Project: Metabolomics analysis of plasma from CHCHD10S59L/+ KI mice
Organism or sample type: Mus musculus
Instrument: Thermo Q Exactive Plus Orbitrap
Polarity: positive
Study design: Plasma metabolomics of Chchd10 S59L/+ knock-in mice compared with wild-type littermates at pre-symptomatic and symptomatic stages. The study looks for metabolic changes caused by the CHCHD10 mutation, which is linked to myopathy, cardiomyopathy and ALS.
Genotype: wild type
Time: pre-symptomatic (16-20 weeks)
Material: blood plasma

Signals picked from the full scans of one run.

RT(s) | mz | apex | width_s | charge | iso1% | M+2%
114 | 324.266 | 3.4e5 | 1 | - | - | -
114 | 210.161 | 2.9e5 | 1 | - | - | -
114 | 464.285 | 8.4e5 | 2 | 1 | 33 | -
114 | 482.295 | 4.1e5 | 2 | 1 | 28 | -
114 | 255.044 | 3.7e5 | 2 | - | - | -
114 | 89.060 | 3.2e5 | 3 | - | - | -
114 | 309.112 | 3.1e5 | 2 | - | - | -
114 | 745.500 | 1.6e6 | 5 | 1 | 44 | 20
114 | 74.097 | 1.5e6 | 29 | - | - | -
114 | 139.051 | 1.4e6 | 3 | 1 | 8 | -
114 | 500.306 | 5.4e5 | 2 | 1 | 28 | -
114 | 690.510 | 4.6e5 | 2 | 1 | 28 | -
114 | 205.042 | 4.2e5 | 3 | 1 | 23 | -
114 | 112.051 | 2.9e5 | 3 | - | - | -
114 | 318.171 | 2.8e5 | 2 | - | - | -
115 | 62.038 | 1.3e6 | 1 | - | - | -
115 | 130.062 | 1.9e6 | 3 | - | - | -
115 | 223.053 | 1.0e6 | 6 | - | - | -
115 | 402.133 | 7.8e5 | 9 | 1 | 22 | 37
115 | 168.139 | 5.2e5 | 3 | - | - | -
115 | 87.056 | 4.8e5 | 2 | - | - | -
115 | 225.050 | 3.1e5 | 4 | - | - | -
115 | 185.165 | 1.4e6 | 3 | 1 | 12 | -
115 | 228.171 | 7.1e5 | 3 | - | - | -
115 | 230.139 | 5.6e5 | 2 | - | - | -
115 | 517.475 | 3.9e5 | 4 | 1 | 41 | -
115 | 305.260 | 3.7e5 | 8 | - | - | -
115 | 177.047 | 3.1e5 | 3 | - | - | -
115 | 191.107 | 2.0e6 | 6 | 1 | 15 | -
115 | 209.118 | 5.7e5 | 5 | - | - | -
115 | 340.261 | 4.2e5 | 8 | 1 | 21 | -
115 | 503.459 | 3.1e5 | 5 | 1 | 44 | -
115 | 392.229 | 2.8e5 | 3 | - | - | -
116 | 320.138 | 1.6e6 | 3 | 1 | 16 | 34
116 | 422.155 | 1.5e6 | 9 | - | - | -
116 | 254.187 | 9.5e5 | 4 | 1 | 14 | -
116 | 327.229 | 9.1e5 | 9 | - | - | -
116 | 390.232 | 8.5e5 | 9 | - | - | -
116 | 191.963 | 2.8e5 | 4 | - | - | -
116 | 493.376 | 2.6e5 | 3 | 1 | 38 | -
